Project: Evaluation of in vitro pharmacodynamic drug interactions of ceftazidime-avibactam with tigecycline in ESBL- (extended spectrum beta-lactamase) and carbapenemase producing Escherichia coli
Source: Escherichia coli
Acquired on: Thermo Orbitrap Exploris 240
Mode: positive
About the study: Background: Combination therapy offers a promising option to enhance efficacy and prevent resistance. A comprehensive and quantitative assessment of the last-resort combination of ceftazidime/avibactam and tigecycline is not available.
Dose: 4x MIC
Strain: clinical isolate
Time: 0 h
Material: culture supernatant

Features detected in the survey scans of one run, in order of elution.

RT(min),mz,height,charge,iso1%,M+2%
0.04,74.0599,9.3e5,-,-,-
0.07,86.0963,3.6e6,-,-,-
0.09,132.1017,7.6e6,-,-,-
0.10,90.0548,3.1e6,-,-,-
0.12,104.0705,1.5e6,-,-,-
0.16,118.0861,3.3e6,-,-,-
0.16,150.0581,3.1e6,-,-,-
0.16,74.0599,9.1e5,-,-,-
0.16,147.1126,8.3e5,-,-,-
0.18,90.0548,3.2e6,-,-,-
0.18,130.0497,1.2e6,-,-,-
0.18,60.0443,1.1e6,-,-,-
0.21,106.0497,6.7e5,-,-,-
0.27,90.0548,3.1e6,-,-,-
0.27,147.1126,7.6e5,-,-,-
0.29,120.0653,2.9e6,-,-,-
0.29,74.0599,8.7e5,-,-,-
0.30,86.0963,3.8e6,-,-,-
0.30,118.0861,3.4e6,-,-,-
0.30,60.0443,1.1e6,-,-,-
0.32,132.1017,7.3e6,-,-,-
0.32,150.0581,3.0e6,-,-,-
0.32,106.0497,7.3e5,-,-,-
0.35,74.0599,8.4e5,-,-,-
0.36,132.1017,7.2e6,-,-,-
0.36,118.0861,3.2e6,-,-,-
0.36,60.0443,1.2e6,-,-,-
0.39,120.0653,2.9e6,-,-,-
0.41,90.0548,3.2e6,-,-,-
0.41,150.0581,3.1e6,-,-,-
0.43,106.0497,7.8e5,-,-,-
0.44,74.0599,8.8e5,-,-,-
0.46,132.0653,2.8e6,-,-,-
0.47,86.0963,3.6e6,-,-,-
0.47,72.0806,2.2e6,-,-,-
0.49,132.1017,7.2e6,-,-,-
0.49,130.0860,6.9e5,-,-,-
0.53,106.0497,6.7e5,-,-,-
0.55,118.0862,3.0e6,-,-,-
0.58,86.0963,3.4e6,-,-,-
0.59,90.0548,3.1e6,-,-,-
0.61,132.0653,2.8e6,-,-,-
0.61,130.0497,1.3e6,-,-,-
0.63,60.0443,1.1e6,-,-,-
0.64,86.0962,3.4e6,-,-,-
0.66,106.0497,7.1e5,-,-,-
0.67,72.0806,2.1e6,-,-,-
0.69,708.5105,2.7e6,1,45,10
0.69,654.3309,7.0e5,1,38,-
0.70,90.0548,3.1e6,-,-,-
0.70,530.3470,1.2e6,1,32,23
0.70,628.1940,9.7e5,1,51,37
0.70,371.1010,9.0e5,1,18,-
0.70,554.1753,6.8e5,1,38,31
0.72,485.2894,4.5e6,1,31,11
0.72,502.3160,3.5e6,1,35,-
0.72,512.4153,3.1e6,1,26,-
0.72,600.4674,2.2e6,1,35,-
0.72,228.1956,1.9e6,1,13,-
0.72,526.4310,1.7e6,1,32,-
0.72,482.4048,1.7e6,1,26,-
0.72,438.3787,1.6e6,1,26,-
0.72,496.4204,1.1e6,1,23,-
0.72,688.5196,1.0e6,1,41,-
0.72,452.3943,9.6e5,1,24,-
0.72,406.2433,9.6e5,-,-,-
0.72,584.4727,9.0e5,1,35,-
0.72,394.3526,8.1e5,-,-,-
0.72,685.4346,7.6e5,1,51,14
0.72,732.5456,6.7e5,1,32,-
0.72,628.4987,6.5e5,1,43,-
0.72,702.5351,6.2e5,1,36,-
0.73,680.4792,7.4e6,1,46,12
0.73,468.3892,3.4e6,1,24,3
0.73,424.3631,2.9e6,1,24,-
0.73,556.4413,2.5e6,1,29,-
0.73,380.3369,1.6e6,1,21,-
0.73,644.4935,1.4e6,1,44,-
0.73,570.4569,1.3e6,1,38,-
0.73,363.3103,1.3e6,1,21,-
0.73,269.1382,1.2e6,-,-,-
0.73,614.4830,1.1e6,1,38,-
0.73,504.3231,1.1e6,1,39,-
0.73,318.2400,1.1e6,-,-,-
0.73,257.1382,1.0e6,-,-,-
0.73,540.4466,9.0e5,1,33,-
0.73,658.5091,7.8e5,1,45,-
0.73,275.1276,7.5e5,-,-,-
0.73,468.3684,7.2e5,1,33,-
0.73,229.1433,7.1e5,-,-,-
0.73,475.2970,7.0e5,1,29,-
0.73,241.1433,7.0e5,-,-,-
0.73,317.1592,6.7e5,-,-,-
0.73,319.2841,6.1e5,-,-,-
0.75,536.1649,4.5e6,1,43,27
0.75,610.1833,1.1e6,1,47,33
0.75,702.2124,6.2e5,1,59,-
0.76,415.2113,7.5e6,1,25,-
0.76,280.2632,6.2e6,1,19,-
0.76,338.3415,4.7e6,1,23,-
0.76,268.2270,2.9e6,1,17,-
0.76,432.2378,2.2e6,1,27,-
0.76,334.2349,8.1e5,-,-,-
0.76,263.2368,6.2e5,-,-,-
0.78,294.2425,4.4e6,1,20,-
0.78,387.1929,3.8e6,1,20,-
0.78,298.2738,3.5e6,1,21,-
0.78,313.2484,2.8e6,1,19,-
0.78,312.2531,2.5e6,1,23,22
0.78,316.2844,2.0e6,1,20,-
0.78,292.2270,1.9e6,1,18,-
0.78,314.2687,1.8e6,1,21,-
0.78,472.3016,1.7e6,-,-,-
0.78,252.2321,1.6e6,1,16,-
0.78,310.2375,1.4e6,1,19,-
0.78,320.1701,1.1e6,-,-,-
0.78,336.2506,1.0e6,1,25,-
0.78,494.2834,9.1e5,-,-,-
0.78,308.2219,7.7e5,-,-,-
0.78,338.2662,7.5e5,-,-,-
0.78,384.2953,5.9e5,-,-,-
0.79,298.3466,7.5e6,1,20,-
0.79,299.2327,3.9e6,1,19,-
0.79,347.2327,2.4e6,1,26,-
0.79,333.2172,2.3e6,1,23,-
0.79,373.2331,1.8e6,-,-,-
0.79,278.2476,1.6e6,1,21,-
0.79,309.2269,1.1e6,-,-,-
0.79,384.2856,9.9e5,-,-,-
0.79,418.2699,8.9e5,-,-,-
0.79,396.2855,8.8e5,-,-,-
0.79,279.2316,8.6e5,-,-,-
0.79,186.1487,7.3e5,-,-,-
0.79,395.2151,6.9e5,-,-,-
0.79,270.2426,6.2e5,-,-,-
0.79,328.2480,6.1e5,-,-,-
0.79,343.2225,6.1e5,-,-,-
0.81,340.2228,7.8e6,1,18,8
0.81,359.2174,4.3e6,-,-,-
0.81,327.1912,2.3e6,-,-,-
0.81,226.1800,1.8e6,-,-,-
0.81,341.2069,1.4e6,-,-,-
0.81,330.2636,1.0e6,-,-,-
0.81,344.2424,8.5e5,-,-,-
0.81,270.3153,8.1e5,-,-,-
0.81,244.1905,6.6e5,-,-,-
0.81,172.1331,6.5e5,-,-,-
0.81,284.3310,6.1e5,-,-,-
0.83,356.2541,7.0e6,-,-,-
0.83,368.2541,5.3e6,-,-,-
0.83,305.1857,4.1e6,-,-,-
0.83,453.3068,4.0e6,-,-,-
0.83,297.2171,4.0e6,-,-,-
0.83,325.1756,3.3e6,-,-,-
0.83,354.2385,3.3e6,1,20,-
0.83,158.1174,2.5e6,-,-,-
0.83,261.1596,2.2e6,-,-,-
0.83,331.2012,2.2e6,-,-,-
0.83,358.3677,1.7e6,-,-,-
0.83,181.1334,1.6e6,-,-,-
0.83,301.2119,1.5e6,-,-,-
0.83,402.2384,1.2e6,-,-,-
0.83,397.2110,1.2e6,-,-,-
0.83,420.2491,1.2e6,-,-,-
0.83,352.2229,9.1e5,-,-,-
0.83,398.2284,9.0e5,-,-,-
0.83,315.1911,6.5e5,-,-,-
0.84,213.1596,4.8e6,1,12,-
0.84,489.3067,4.8e6,-,-,-
0.84,392.2541,4.6e6,-,-,-
0.84,505.3017,2.3e6,-,-,-
0.84,473.2756,2.2e6,-,-,-
0.84,552.3387,2.1e6,-,-,-
0.84,552.3747,1.7e6,-,-,-
0.84,358.2333,1.7e6,-,-,-
0.84,324.1915,1.7e6,-,-,-
0.84,425.2756,1.2e6,-,-,-
0.84,386.2284,9.9e5,-,-,-
0.84,287.1964,9.6e5,-,-,-
0.84,460.2640,8.3e5,-,-,-
0.84,414.2598,6.8e5,-,-,-
0.84,381.2150,6.6e5,-,-,-
0.84,400.2440,6.1e5,-,-,-
0.86,245.1283,8.1e6,-,-,-
0.86,257.1858,4.5e6,1,13,-
0.86,471.2808,3.0e6,-,-,-
0.86,498.3029,1.7e6,-,-,-
0.86,423.2600,1.7e6,-,-,-
0.86,429.2705,1.6e6,-,-,-
0.86,471.3019,9.8e5,-,-,-
0.86,612.3341,7.3e5,-,-,-
0.87,369.1654,2.6e6,1,20,-
0.87,553.8008,1.0e6,2,49,-
0.87,511.2868,9.7e5,-,-,-
0.89,303.2138,1.2e6,-,-,-
0.89,291.1701,9.4e5,-,-,-
0.89,376.2552,9.4e5,-,-,-
0.92,243.1702,6.2e5,-,-,-
0.92,519.2534,6.1e5,-,-,-
0.93,227.1389,2.8e6,1,15,-
0.93,497.2712,2.6e6,1,24,-
0.93,527.2819,1.0e6,1,28,-
0.93,431.2497,6.0e5,-,-,-
0.95,332.2178,4.9e6,-,-,-
0.95,415.2549,3.5e6,1,23,-
0.95,463.2887,2.5e6,1,22,-
0.95,350.1742,2.3e6,1,17,-
0.95,479.2972,2.3e6,1,20,-
0.95,270.1923,1.9e6,-,-,-
0.95,411.2600,1.7e6,1,28,-
0.95,479.2625,1.4e6,1,26,-
0.95,263.1385,1.2e6,-,-,-
0.95,371.2286,1.1e6,-,-,-
0.95,403.1497,1.0e6,-,-,-
0.95,261.1267,9.8e5,-,-,-
0.95,440.2500,9.4e5,-,-,-
0.95,364.1839,9.1e5,-,-,-
0.95,243.1490,8.2e5,-,-,-
0.95,378.2133,7.4e5,-,-,-
0.95,657.4168,7.1e5,-,-,-
0.95,302.2072,6.1e5,-,-,-
0.96,243.1338,5.3e6,1,12,-
0.96,255.1701,4.0e6,1,15,-
0.96,376.1863,2.6e6,1,28,-
0.96,485.2602,2.1e6,1,25,-
0.96,261.1230,2.0e6,-,-,-
0.96,259.1650,1.7e6,-,-,-
0.96,584.3283,1.5e6,-,-,-
0.96,340.1865,1.4e6,-,-,-
0.96,360.1917,1.4e6,1,22,-
0.96,321.1806,1.1e6,-,-,-
0.96,328.1866,1.0e6,-,-,-
0.96,443.2497,8.0e5,-,-,-
0.96,684.4360,7.8e5,-,-,-
0.96,173.1283,6.6e5,-,-,-
0.96,414.2347,6.2e5,-,-,-
0.96,383.2134,5.9e5,-,-,-
0.98,355.1497,1.1e6,-,-,-
0.98,360.1584,9.0e5,-,-,-
0.98,169.0970,7.3e5,-,-,-
0.99,247.1110,1.4e6,-,-,-
0.99,151.1228,9.0e5,-,-,-
0.99,675.4644,7.7e5,-,-,-
0.99,183.1126,7.5e5,-,-,-
0.99,300.1552,6.4e5,-,-,-
1.01,366.2360,6.5e6,1,17,-
1.01,427.2912,5.8e6,-,-,-
1.01,586.3803,4.2e6,1,32,-
1.01,181.0970,4.1e6,1,12,52
1.01,289.1544,3.7e6,1,18,-
1.01,683.4692,3.6e6,1,40,-
1.01,382.2100,3.6e6,-,-,-
1.01,659.4697,3.5e6,1,36,9
1.01,199.1803,2.9e6,-,-,-
1.01,360.2127,2.8e6,1,21,-
1.01,782.5374,2.7e6,1,41,-
1.01,376.2228,2.3e6,1,25,-
1.01,471.2447,2.3e6,-,-,-
1.01,709.4824,2.0e6,1,41,-
1.01,461.2731,1.8e6,1,27,-
1.01,482.2969,1.6e6,1,20,-
1.01,70.0639,1.5e6,-,-,-
1.01,385.1966,1.5e6,-,-,-
1.01,213.1232,1.4e6,-,-,-
1.01,412.2229,1.4e6,-,-,-
1.01,588.3419,1.3e6,-,-,-
1.01,780.5215,1.2e6,1,59,-
1.01,316.1289,1.1e6,1,24,-
1.01,185.1647,1.1e6,-,-,-
1.01,707.4668,1.1e6,1,50,-
1.01,586.3260,1.0e6,-,-,-
1.01,295.1108,1.0e6,-,-,-
1.01,620.3647,9.6e5,1,41,-
1.01,183.1490,9.1e5,-,-,-
1.01,785.5563,8.8e5,-,-,-
1.01,673.4847,8.3e5,-,-,-
1.01,449.2732,7.8e5,-,-,-
1.01,228.1786,7.7e5,-,-,-
1.01,211.1076,7.4e5,-,-,-
1.01,378.2384,7.2e5,-,-,-
1.03,413.2756,7.1e6,1,25,-
1.03,588.4324,6.9e6,1,35,4
1.03,669.4537,6.0e6,1,37,-
1.03,510.3282,4.2e6,1,29,-
1.03,657.4540,3.5e6,1,36,-
1.03,489.2737,3.3e6,1,18,-
1.03,72.0806,3.0e6,-,-,-
1.03,330.2384,2.7e6,1,19,-
1.03,364.2203,1.8e6,-,-,-
1.03,505.3018,1.2e6,-,-,-
1.03,380.1943,1.2e6,-,-,-
1.03,693.4510,1.2e6,1,42,-
1.03,477.2469,1.2e6,-,-,-
1.03,766.5058,1.1e6,1,51,-
1.03,147.1126,9.7e5,-,-,-
1.03,622.4166,9.7e5,1,37,-
1.03,408.2492,9.2e5,-,-,-
1.03,337.2231,8.4e5,-,-,-
1.03,572.3109,8.4e5,-,-,-
1.03,740.4909,8.2e5,1,46,-
1.03,228.4168,6.9e5,-,-,-
1.03,329.2199,6.0e5,-,-,-
1.04,132.1017,8.3e6,-,-,-
1.04,70.0650,4.1e6,-,-,-
1.04,199.1076,4.1e6,1,10,-
1.04,655.4381,3.9e6,1,30,-
1.04,318.2021,2.5e6,-,-,-
1.04,120.0806,1.6e6,-,-,-
1.04,532.3099,1.5e6,1,22,-
1.04,572.4012,1.4e6,1,30,-
1.04,246.1827,1.2e6,-,-,-
1.04,681.4513,1.0e6,1,41,-
1.04,515.3268,9.4e5,-,-,-
1.04,445.3019,8.2e5,-,-,-
1.04,574.4171,7.4e5,-,-,-
1.04,313.1544,7.3e5,-,-,-
1.04,268.1290,6.0e5,-,-,-
1.06,643.4381,3.6e6,1,38,-
1.06,560.4012,3.1e6,1,32,-
1.06,394.2334,2.7e6,-,-,-
1.06,366.1786,1.3e6,1,28,-
1.06,201.1232,1.1e6,-,-,-
1.06,665.4201,6.7e5,1,38,-
1.06,653.4207,6.5e5,-,-,-
1.07,263.1424,9.9e5,-,-,-
1.07,548.2837,6.3e5,-,-,-
1.09,326.2072,3.5e6,1,21,-
1.09,242.1862,3.5e6,1,18,-
1.09,350.2047,2.1e6,-,-,-
1.09,336.1916,1.8e6,1,21,-
1.09,631.4381,1.4e6,1,24,-
1.09,171.1490,8.6e5,-,-,-
1.09,88.1119,8.4e5,-,-,-
1.09,641.4226,8.1e5,1,38,-
1.10,314.2072,3.8e6,1,18,-
1.10,199.1440,2.4e6,-,-,-
1.10,104.0705,1.7e6,-,-,-
1.10,354.1786,1.3e6,1,22,-
1.10,74.0599,1.1e6,-,-,-
1.12,338.2047,2.5e6,1,18,-
1.13,544.3699,1.0e6,1,28,-
1.15,155.0814,1.8e6,-,-,-
1.20,195.1126,4.9e6,-,-,-
1.21,120.0806,1.4e6,-,-,-
1.23,132.0653,2.5e6,-,-,-
1.32,566.3653,6.6e5,1,26,-
1.40,299.2326,6.2e5,-,-,-
1.43,354.2384,1.1e6,-,-,-
1.43,347.2325,7.4e5,1,25,-
1.44,373.2329,6.7e5,-,-,-
1.44,333.2164,6.0e5,1,27,-
1.46,340.2228,5.0e6,1,19,-
1.46,370.2697,4.1e6,1,21,-
1.46,341.2068,8.7e5,-,-,-
1.47,297.2169,1.9e6,1,21,-
1.49,359.2174,2.0e6,1,21,-
1.49,327.1912,1.2e6,1,21,-
1.49,603.3957,1.0e6,1,34,-
1.49,381.1993,8.5e5,-,-,-
1.49,400.2803,6.9e5,-,-,-
1.49,397.1732,6.4e5,-,-,-
1.49,283.2012,6.2e5,-,-,-
1.51,301.2119,2.4e6,1,13,-
1.52,154.0861,4.3e6,1,11,-
1.52,356.2541,3.7e6,1,21,-
1.52,195.1126,2.7e6,-,-,-
1.52,282.1809,2.2e6,-,-,-
1.52,252.1474,1.1e6,-,-,-
1.52,313.1543,6.0e5,-,-,-
1.54,144.1017,3.8e6,-,-,-
1.54,325.1754,2.9e6,1,17,-
1.54,467.3223,2.0e6,-,-,-
1.54,357.2016,1.9e6,-,-,-
1.54,365.1856,1.7e6,-,-,-
1.54,386.2647,1.2e6,-,-,-
1.54,112.1119,9.6e5,-,-,-
1.54,239.1489,7.2e5,-,-,-
1.54,352.2227,7.1e5,-,-,-
1.54,379.1837,6.5e5,-,-,-
1.55,261.1230,6.0e6,-,-,-
1.55,368.2541,5.9e6,1,20,-
1.55,192.1017,5.8e6,-,-,-
1.55,213.1231,5.3e6,1,12,-
1.55,331.2013,5.3e6,1,19,-
1.55,243.1701,4.0e6,-,-,-
1.55,287.1962,4.0e6,1,14,-
1.55,311.1598,2.7e6,-,-,-
1.55,323.1420,2.6e6,-,-,-
1.55,273.1806,2.5e6,1,15,-
1.55,453.3066,2.5e6,1,22,-
1.55,363.2274,2.5e6,-,-,-
1.55,359.1597,2.4e6,-,-,-
1.55,202.0861,2.2e6,-,-,-
1.55,297.0866,1.9e6,-,-,-
1.55,294.1809,1.8e6,-,-,-
1.55,312.1914,1.8e6,-,-,-
1.55,321.1805,1.8e6,-,-,-
1.55,372.2489,1.7e6,-,-,-
1.55,349.2118,1.5e6,-,-,-
1.55,343.1860,1.4e6,-,-,-
